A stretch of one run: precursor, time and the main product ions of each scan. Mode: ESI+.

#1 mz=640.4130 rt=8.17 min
81.0307 (4), 87.0434 (13), 229.1263 (4), 258.1603 (5), 283.2611 (5), 287.1838 (5), 637.9368 (22), 638.4359 (21), 638.6041 (5), 640.4108 (100)

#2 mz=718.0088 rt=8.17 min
99.0802 (11), 100.0851 (12), 108.0830 (14), 117.0913 (100), 175.1323 (42), 186.1263 (65), 215.1486 (15), 233.1744 (16), 244.1669 (46), 447.3089 (13)

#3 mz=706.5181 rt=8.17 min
87.0452 (20), 117.0922 (70), 146.1108 (20), 175.1330 (65), 176.1336 (25), 184.0752 (30), 233.1764 (72), 365.1432 (100), 366.1416 (53), 523.3884 (20)

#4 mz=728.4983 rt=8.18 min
117.0898 (13), 157.1238 (3), 175.1331 (6), 233.1743 (4), 244.1659 (3), 273.1848 (4), 725.8507 (3), 726.0231 (18), 726.5242 (13), 728.4980 (100)

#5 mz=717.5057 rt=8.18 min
81.0307 (25), 117.0913 (100), 175.1325 (44), 186.1226 (51), 215.1428 (39), 233.1735 (28), 234.1768 (15), 244.1714 (18), 291.2043 (11), 302.2088 (17)

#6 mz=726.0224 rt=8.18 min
117.0912 (57), 175.1346 (64), 186.1284 (26), 215.1474 (24), 233.1768 (22), 244.1696 (21), 309.2326 (22), 331.2321 (26), 337.1056 (54), 726.0244 (100)

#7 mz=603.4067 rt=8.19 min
87.0281 (11), 87.0434 (7), 157.1240 (11), 160.1121 (9), 175.1326 (7), 415.2411 (7), 422.8105 (7), 537.6981 (8), 601.4309 (6), 603.4081 (100)

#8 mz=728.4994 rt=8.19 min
115.0739 (3), 117.0903 (13), 175.1319 (10), 186.1262 (2), 215.1481 (5), 233.1701 (2), 273.1970 (3), 726.0199 (18), 726.5205 (14), 728.4979 (100)

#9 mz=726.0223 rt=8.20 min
87.0432 (21), 99.0793 (40), 117.0904 (100), 175.1332 (29), 186.1290 (21), 244.1667 (41), 291.2216 (28), 337.1058 (42), 622.4083 (26), 726.0309 (83)

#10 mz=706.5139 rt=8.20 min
117.0922 (100), 118.0972 (18), 175.1336 (81), 204.1541 (23), 233.1711 (43), 291.2194 (18), 365.1366 (79), 366.1346 (21), 703.6242 (15), 704.6320 (43)

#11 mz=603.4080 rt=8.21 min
81.0312 (10), 100.0883 (9), 202.0335 (9), 215.1598 (8), 235.1615 (15), 239.2639 (11), 253.8422 (9), 261.1599 (10), 600.9515 (10), 603.4054 (100)

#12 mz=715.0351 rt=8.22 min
81.0300 (19), 117.0900 (100), 175.1340 (66), 186.1243 (14), 215.1474 (51), 233.1794 (22), 244.1684 (14), 367.2716 (19), 694.5801 (18), 696.6140 (15)

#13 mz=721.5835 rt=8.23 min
101.0949 (29), 117.0925 (100), 118.0947 (16), 175.1349 (46), 186.1303 (27), 215.1465 (18), 291.2236 (23), 331.2277 (18), 621.4248 (16), 721.5852 (87)

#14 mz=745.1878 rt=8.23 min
99.0826 (17), 115.0761 (15), 117.0929 (16), 175.1288 (15), 184.0743 (16), 389.2542 (14), 429.2835 (13), 743.1941 (16), 743.5393 (32), 745.1808 (100)

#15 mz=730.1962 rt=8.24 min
87.0405 (5), 117.0915 (7), 233.1778 (7), 331.2074 (5), 337.1066 (4), 726.5613 (5), 727.0169 (4), 727.4988 (16), 727.9963 (16), 728.4981 (100)

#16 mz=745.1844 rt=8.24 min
117.0886 (17), 247.8258 (16), 267.1758 (22), 304.2232 (15), 447.2896 (16), 679.4597 (17), 742.8352 (22), 743.1871 (19), 743.5150 (26), 745.1805 (100)

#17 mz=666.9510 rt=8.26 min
87.0449 (100), 190.9021 (16), 203.1349 (17), 309.2825 (22), 310.2851 (18), 311.2922 (22), 646.4309 (18), 663.6176 (19), 664.6212 (35), 666.9554 (72)

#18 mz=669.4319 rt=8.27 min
81.0294 (7), 87.0441 (33), 99.0798 (5), 145.0877 (7), 312.2968 (6), 337.1098 (5), 646.9434 (5), 666.9532 (38), 667.4504 (36), 669.4317 (100)

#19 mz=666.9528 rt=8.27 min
87.0445 (90), 200.1228 (39), 203.1215 (29), 309.2818 (38), 311.2865 (25), 337.1056 (23), 646.4220 (21), 663.4362 (25), 663.5977 (38), 666.9502 (100)

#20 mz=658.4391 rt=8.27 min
81.0306 (17), 87.0426 (100), 95.1296 (10), 117.0924 (11), 171.1006 (12), 200.1206 (41), 203.1261 (22), 309.2781 (26), 359.2080 (13), 443.0120 (10)

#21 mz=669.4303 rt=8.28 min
81.0325 (3), 87.0434 (23), 200.1234 (9), 229.1465 (4), 258.1610 (7), 287.1837 (4), 646.4210 (3), 666.9489 (29), 667.4552 (22), 669.4294 (100)

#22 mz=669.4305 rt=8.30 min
87.0439 (19), 198.1242 (3), 200.1231 (9), 203.1239 (4), 258.1647 (7), 287.1868 (3), 646.4316 (3), 666.9553 (28), 667.4540 (17), 669.4321 (100)

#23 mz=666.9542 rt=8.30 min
81.0297 (31), 87.0434 (100), 117.0919 (15), 200.1223 (31), 309.2843 (25), 311.2975 (28), 417.2471 (15), 646.9193 (15), 664.6339 (40), 666.9481 (95)

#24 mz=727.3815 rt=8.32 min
108.0866 (8), 115.0738 (8), 117.0918 (22), 157.1213 (12), 175.1317 (14), 224.1747 (7), 233.1755 (6), 337.1059 (100), 338.1059 (26), 725.8268 (14)

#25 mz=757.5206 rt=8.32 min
175.1362 (4), 184.0747 (9), 244.1666 (5), 337.1067 (4), 365.1343 (52), 413.2666 (5), 669.9437 (4), 755.0401 (11), 755.5355 (8), 757.5143 (100)

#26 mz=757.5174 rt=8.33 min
117.0925 (15), 175.1311 (6), 184.0766 (5), 365.1382 (22), 366.1431 (7), 367.1433 (4), 747.0403 (5), 755.0436 (30), 755.5425 (12), 757.5208 (100)

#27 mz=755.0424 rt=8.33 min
117.0915 (24), 215.1478 (18), 233.1764 (18), 270.7122 (18), 273.1874 (32), 365.1331 (49), 366.1414 (39), 669.4268 (22), 751.8525 (15), 755.0445 (100)

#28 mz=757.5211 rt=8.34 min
117.0891 (7), 175.1376 (5), 215.1436 (2), 302.2142 (3), 365.1357 (11), 746.5217 (2), 755.0466 (21), 755.3464 (3), 755.5477 (14), 757.5220 (100)

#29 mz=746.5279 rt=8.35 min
117.0920 (69), 175.1329 (45), 186.1243 (25), 215.1456 (17), 233.1742 (14), 244.1660 (13), 409.2605 (10), 744.1505 (11), 744.4974 (12), 744.8451 (100)

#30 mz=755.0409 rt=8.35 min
117.0920 (67), 175.1292 (25), 186.1241 (19), 215.1428 (28), 244.1690 (18), 273.1884 (16), 365.1376 (29), 746.5342 (20), 747.0220 (17), 755.0307 (100)

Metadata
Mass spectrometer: maXis
Study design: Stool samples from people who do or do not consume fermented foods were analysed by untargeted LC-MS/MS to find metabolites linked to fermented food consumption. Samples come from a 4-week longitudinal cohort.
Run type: blank
Study: Danone fermentation study
Keywords: fecal, fermentation, fermented foods
Repository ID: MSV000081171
